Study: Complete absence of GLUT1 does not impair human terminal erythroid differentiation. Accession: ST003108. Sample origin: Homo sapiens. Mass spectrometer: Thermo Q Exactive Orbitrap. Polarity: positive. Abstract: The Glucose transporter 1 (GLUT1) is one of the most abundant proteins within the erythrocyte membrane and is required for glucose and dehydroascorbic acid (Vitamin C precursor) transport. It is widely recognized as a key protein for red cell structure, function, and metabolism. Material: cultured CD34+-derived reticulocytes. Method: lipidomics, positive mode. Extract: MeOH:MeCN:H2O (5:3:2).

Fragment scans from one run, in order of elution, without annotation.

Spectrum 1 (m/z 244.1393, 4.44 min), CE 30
<mz>67.9750 72.8968 92.1054 101.0088 101.9503 114.8427 119.0192 119.9612 137.0295 142.0353 155.0893 160.0451 161.0657 179.0762 179.9580</mz>
<intensity>73 64 118 207 169 70 721 80 217 465 80 143 999 452 102</intensity>

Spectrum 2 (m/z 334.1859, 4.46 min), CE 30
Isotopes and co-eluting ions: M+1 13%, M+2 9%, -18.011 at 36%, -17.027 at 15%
<mz>73.0193 92.1042 139.1622 261.7424</mz>
<intensity>769 871 999 910</intensity>

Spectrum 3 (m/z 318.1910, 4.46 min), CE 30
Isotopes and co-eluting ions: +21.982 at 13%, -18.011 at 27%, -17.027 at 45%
<mz>80.8977 92.1038 182.0172 263.1802 308.3247</mz>
<intensity>706 999 876 795 766</intensity>

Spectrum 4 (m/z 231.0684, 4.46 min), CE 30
<mz>66.0955 92.1034 98.0141 111.0444 146.9742</mz>
<intensity>311 999 410 563 437</intensity>

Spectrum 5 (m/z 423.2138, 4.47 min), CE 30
<mz>92.1032 110.0679 143.8787 355.8010 423.2111</mz>
<intensity>999 493 431 570 799</intensity>

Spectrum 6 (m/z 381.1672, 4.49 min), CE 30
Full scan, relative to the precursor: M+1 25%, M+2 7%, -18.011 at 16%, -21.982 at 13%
<mz>50.4374 90.8212 91.5169 127.1868 381.1659</mz>
<intensity>449 513 499 623 999</intensity>

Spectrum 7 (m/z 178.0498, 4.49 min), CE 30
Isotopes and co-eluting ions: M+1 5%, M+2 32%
<mz>58.0501 92.1046 109.1030 118.1220 153.9669 154.9355</mz>
<intensity>517 809 694 802 972 999</intensity>

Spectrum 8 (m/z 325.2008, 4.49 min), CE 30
<mz>61.9992 102.1139 166.8311 246.1557 259.2340 284.2941 319.9666</mz>
<intensity>134 180 198 159 165 999 185</intensity>

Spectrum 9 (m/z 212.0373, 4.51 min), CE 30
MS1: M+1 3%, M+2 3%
<mz>92.1003 92.1061 146.9742 169.9899 193.8770</mz>
<intensity>394 469 999 677 222</intensity>

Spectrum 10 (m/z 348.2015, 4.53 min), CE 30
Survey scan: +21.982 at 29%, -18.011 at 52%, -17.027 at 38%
<mz>50.8882 54.3675 57.3830 58.6768 66.9320 67.5421 72.3477 152.7022 169.0858</mz>
<intensity>364 405 357 469 356 430 490 462 999</intensity>

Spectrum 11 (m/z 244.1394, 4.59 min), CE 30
<mz>65.9734 92.1012 101.0089 101.9502 114.1260 119.0189 123.0805 137.0294 142.0348 142.0705 160.0456 161.0655 179.0760 208.9439</mz>
<intensity>76 102 368 206 84 999 117 342 770 99 170 985 652 108</intensity>

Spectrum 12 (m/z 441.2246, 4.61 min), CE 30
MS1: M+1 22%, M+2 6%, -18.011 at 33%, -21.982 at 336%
<mz>86.0599 92.1044 98.0248 426.9538 441.2288</mz>
<intensity>225 477 197 243 999</intensity>

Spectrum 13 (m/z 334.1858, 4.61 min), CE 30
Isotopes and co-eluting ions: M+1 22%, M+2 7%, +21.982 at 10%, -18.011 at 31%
<mz>73.0122 97.0651 101.0600 101.0667</mz>
<intensity>878 999 988 934</intensity>

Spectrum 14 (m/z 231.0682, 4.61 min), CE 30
<mz>60.8880 92.1024 146.9742 171.0653</mz>
<intensity>221 999 423 525</intensity>

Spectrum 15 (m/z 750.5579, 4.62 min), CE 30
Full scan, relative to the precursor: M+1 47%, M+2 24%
<mz>88.1127 118.0324 168.9394 418.8420 504.2138</mz>
<intensity>999 240 226 247 221</intensity>

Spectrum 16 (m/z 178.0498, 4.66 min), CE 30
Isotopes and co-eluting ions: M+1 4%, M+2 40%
<mz>92.1052 153.9670</mz>
<intensity>862 999</intensity>

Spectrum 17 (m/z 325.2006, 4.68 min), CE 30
<mz>92.1049 99.0967 101.9627 127.9257 284.2943</mz>
<intensity>158 142 150 162 999</intensity>

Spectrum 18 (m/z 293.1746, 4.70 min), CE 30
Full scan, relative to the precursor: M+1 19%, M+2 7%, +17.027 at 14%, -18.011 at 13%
<mz>59.0053 71.0866 90.0112 93.0087 101.0597 237.1102 293.1732</mz>
<intensity>157 157 167 195 212 330 999</intensity>

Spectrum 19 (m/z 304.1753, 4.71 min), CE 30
<mz>75.0557 109.9195 223.2558 226.9028</mz>
<intensity>798 899 967 999</intensity>

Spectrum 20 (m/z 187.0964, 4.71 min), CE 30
<mz>53.0770 98.9847 104.9925 121.9037 145.9666 163.9770</mz>
<intensity>197 440 999 228 840 584</intensity>

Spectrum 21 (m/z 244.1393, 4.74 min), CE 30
<mz>92.1016 101.0087 101.9502 119.0190 119.9603 137.0296 142.0350 160.0456 161.0657 179.0764</mz>
<intensity>228 304 155 999 185 310 654 167 949 419</intensity>

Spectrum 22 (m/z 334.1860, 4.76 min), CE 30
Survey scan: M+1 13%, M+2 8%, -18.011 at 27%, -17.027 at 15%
<mz>74.9568 92.1033 127.8543 184.0582 188.0753 226.1235</mz>
<intensity>448 999 414 531 440 524</intensity>

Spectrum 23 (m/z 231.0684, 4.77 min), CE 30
<mz>55.9325 62.8856 146.9749 150.8586 164.1855</mz>
<intensity>419 434 999 495 484</intensity>

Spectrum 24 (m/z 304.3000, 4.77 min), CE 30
<mz>91.0548 92.1015 160.9865 212.2368 304.2978</mz>
<intensity>204 452 268 348 999</intensity>

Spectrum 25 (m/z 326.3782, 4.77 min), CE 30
<mz>50.5252 51.3097 56.2308 84.8827 96.4972 96.5071 111.7254 117.6706 282.6545 326.3780</mz>
<intensity>124 136 125 209 181 161 167 147 255 999</intensity>

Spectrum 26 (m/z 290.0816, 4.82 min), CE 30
<mz>51.0732 169.0855 187.9773 205.9877 246.0190 248.0329</mz>
<intensity>44 83 259 999 137 65</intensity>

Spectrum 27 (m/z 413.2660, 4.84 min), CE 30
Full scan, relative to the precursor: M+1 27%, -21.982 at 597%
<mz>59.0610 117.0559 136.1458 257.9475 413.2666</mz>
<intensity>999 536 509 511 871</intensity>

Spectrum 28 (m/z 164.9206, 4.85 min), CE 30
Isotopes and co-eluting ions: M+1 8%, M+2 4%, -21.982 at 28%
<mz>147.1173 148.0873 164.9205</mz>
<intensity>117 124 999</intensity>

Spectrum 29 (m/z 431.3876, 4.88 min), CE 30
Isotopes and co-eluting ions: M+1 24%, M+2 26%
<mz>59.0613 92.1010 140.1443 141.8181 172.1925 395.4116</mz>
<intensity>999 413 274 300 294 545</intensity>

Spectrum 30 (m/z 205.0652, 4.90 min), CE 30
<mz>57.0708 67.9814 92.1001 92.1052 149.0233 163.0176 164.9213 181.0285</mz>
<intensity>209 90 105 141 999 557 156 502</intensity>
